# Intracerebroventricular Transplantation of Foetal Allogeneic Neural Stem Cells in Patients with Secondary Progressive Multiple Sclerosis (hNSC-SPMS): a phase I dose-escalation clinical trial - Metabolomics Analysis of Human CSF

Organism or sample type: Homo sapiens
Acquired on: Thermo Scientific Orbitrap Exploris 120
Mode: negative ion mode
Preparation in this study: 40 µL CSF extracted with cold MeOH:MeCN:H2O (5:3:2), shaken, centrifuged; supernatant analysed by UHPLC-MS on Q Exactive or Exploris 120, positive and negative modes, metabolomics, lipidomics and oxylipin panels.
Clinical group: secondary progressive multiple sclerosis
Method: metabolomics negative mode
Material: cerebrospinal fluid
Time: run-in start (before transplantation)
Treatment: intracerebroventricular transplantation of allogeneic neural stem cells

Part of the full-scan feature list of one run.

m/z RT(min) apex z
325.184 2.33 9.9e5 -
134.895 2.33 9.3e5 -
501.069 2.33 8.1e5 1
445.085 2.33 7.8e5 1
463.095 2.33 6.4e5 -
526.091 2.33 3.3e5 -
377.299 2.33 2.1e5 -
281.249 2.33 1.6e5 -
358.993 2.33 1.5e5 -
933.129 2.33 1.4e5 -
66.010 2.33 1.3e5 -
156.912 2.33 1.0e5 -
806.105 2.33 1.0e5 -
110.976 2.33 7.4e4 -
474.389 2.33 7.2e4 -
143.035 2.33 6.9e4 -
378.294 2.33 6.6e4 -
133.992 2.33 6.0e4 -
221.155 2.33 1.1e6 -
65.015 2.33 5.0e5 -
515.450 2.33 4.2e5 -
930.133 2.33 3.0e5 -
520.394 2.33 1.8e5 -
528.088 2.33 1.2e5 -
465.038 2.33 1.0e5 -
403.270 2.33 1.0e5 -
387.293 2.33 1.0e5 -
309.174 2.33 9.9e4 -
117.056 2.33 7.2e4 -
342.173 2.34 2.1e5 -
561.018 2.34 1.9e5 -
101.024 2.34 1.8e5 -
355.249 2.34 1.5e5 -
462.116 2.34 1.2e5 -
525.041 2.34 1.1e5 -
563.249 2.34 9.4e4 -
372.294 2.34 8.8e4 -
224.803 2.34 8.5e4 -
421.299 2.34 6.1e4 -
333.228 2.34 7.6e5 -
509.064 2.34 6.8e5 -
487.017 2.34 5.9e5 -
451.291 2.34 1.2e5 -
420.153 2.34 1.0e5 -
100.934 2.34 9.6e4 -
571.112 2.34 7.7e4 -
507.031 2.35 9.1e5 1
413.015 2.35 8.9e5 -
436.041 2.35 6.6e5 -
437.059 2.35 3.2e5 -
659.027 2.35 1.7e5 -
957.151 2.35 7.5e4 -
128.035 2.35 6.8e4 -
371.066 2.35 1.3e6 1
449.098 2.35 1.2e6 -
357.013 2.35 5.5e5 -
377.039 2.35 3.7e5 -
282.995 2.35 3.4e5 -
435.009 2.35 1.1e5 -
439.069 2.36 5.7e5 1
297.153 2.36 4.9e5 -
248.080 2.36 4.9e5 -
806.135 2.36 4.7e5 1
536.381 2.36 2.3e5 1
650.090 2.36 1.8e5 -
803.160 2.36 1.7e5 -
535.413 2.36 1.4e5 -
163.040 2.36 1.2e5 -
581.050 2.36 1.2e5 -
235.065 2.36 1.2e5 -
653.088 2.36 1.2e5 -
526.203 2.36 1.0e5 -
790.146 2.36 1.0e5 1
794.168 2.36 8.7e4 -
138.860 2.36 8.4e4 -
126.936 2.36 7.6e4 -
147.947 2.36 7.1e4 -
381.260 2.36 6.5e4 -
112.052 2.36 6.3e4 -
515.450 2.36 6.3e5 1
389.040 2.36 5.7e5 -
515.067 2.36 2.9e5 -
517.064 2.36 2.4e5 -
804.161 2.36 1.7e5 1
491.359 2.36 1.7e5 -
327.094 2.36 1.6e5 -
237.044 2.36 1.5e5 -
789.144 2.36 1.2e5 -
381.195 2.36 1.1e5 -
391.126 2.36 1.0e5 -
655.159 2.36 8.1e4 -
830.592 2.36 7.8e4 -
266.151 2.36 6.8e4 -
179.056 2.36 6.5e4 -
542.086 2.36 6.0e4 -
821.116 2.37 9.6e4 -
645.130 2.37 5.7e5 1
561.036 2.37 3.0e5 -
586.058 2.37 2.5e5 -
297.244 2.37 2.3e5 -
560.038 2.37 2.1e5 -
401.141 2.37 1.3e5 -
579.125 2.37 1.0e5 -
883.082 2.37 8.5e4 -
563.248 2.37 8.0e4 -
167.837 2.37 6.4e4 -
445.112 2.37 2.7e5 -
493.033 2.37 1.9e5 -
409.136 2.37 1.3e5 -
673.150 2.37 1.1e5 -
527.091 2.37 1.0e5 -
471.263 2.37 1.0e5 -
499.090 2.37 9.1e4 -
677.549 2.37 8.6e4 -
583.029 2.37 8.3e4 -
119.933 2.37 7.7e4 -
519.104 2.38 8.6e5 1
635.037 2.38 7.9e5 1
599.060 2.38 7.4e5 1
721.128 2.38 1.2e5 -
199.170 2.38 1.2e5 -
114.949 2.38 1.1e5 -
433.317 2.38 1.2e6 1
409.273 2.38 9.4e5 -
265.148 2.38 4.7e5 -
419.302 2.38 3.1e5 -
649.089 2.38 2.3e5 -
247.044 2.39 7.4e5 -
595.102 2.39 7.3e5 1
300.026 2.39 5.8e5 -
282.995 2.39 3.6e5 -
87.009 2.39 3.3e5 -
441.263 2.39 3.0e5 -
651.086 2.39 1.8e5 -
103.004 2.39 1.6e5 -
277.184 2.39 1.2e5 -
143.991 2.39 1.2e5 -
450.093 2.39 1.4e6 1
169.034 2.39 7.4e5 -
359.048 2.39 6.1e5 -
822.117 2.39 3.9e5 -
275.054 2.39 3.5e5 -
150.989 2.39 2.7e5 -
236.096 2.39 2.6e5 -
167.020 2.39 2.5e5 -
160.038 2.39 2.4e5 -
819.137 2.39 2.4e5 -
115.004 2.39 2.1e5 -
534.354 2.39 1.9e5 -
94.981 2.40 1.9e5 -
820.563 2.40 1.8e5 -
160.937 2.40 1.4e5 -
136.863 2.40 4.9e5 -
82.954 2.40 3.4e5 -
821.116 2.40 2.8e5 -
417.286 2.40 2.2e5 -
285.244 2.40 2.0e5 -
497.093 2.40 1.9e5 -
431.301 2.41 1.1e6 -
407.257 2.41 8.3e5 -
389.292 2.41 4.1e5 -
433.066 2.41 1.3e6 -
509.101 2.41 1.3e6 -
503.065 2.41 1.2e6 -
523.116 2.41 1.1e6 -
445.085 2.41 7.7e5 -
228.966 2.41 7.5e5 -
303.002 2.41 7.1e5 -
118.918 2.41 2.4e5 -
525.076 2.42 6.4e5 -
305.964 2.42 5.8e5 -
495.049 2.42 5.1e5 -
467.054 2.42 4.9e5 -
662.056 2.42 4.4e5 -
653.086 2.42 2.7e5 -
393.105 2.42 2.1e5 -
532.046 2.42 1.8e5 -
321.063 2.42 1.4e5 -
419.151 2.42 9.1e4 -
466.090 2.42 2.9e5 -
593.373 2.42 2.5e5 -
74.990 2.42 2.0e5 -
583.029 2.43 4.2e5 -
243.053 2.43 3.8e5 -
655.068 2.43 3.2e5 -
125.900 2.43 3.0e5 -
269.212 2.43 1.7e5 -
317.072 2.43 9.9e5 -
783.093 2.43 4.9e5 1
465.307 2.43 3.6e5 -
781.095 2.43 3.5e5 1
785.054 2.43 3.0e5 -
774.204 2.43 3.0e5 -
748.116 2.43 3.0e5 -
611.383 2.43 2.6e5 -
92.022 2.44 1.2e6 -
74.991 2.44 1.1e6 -
745.118 2.44 1.0e6 1
407.265 2.44 9.9e5 -
250.145 2.44 9.9e5 -
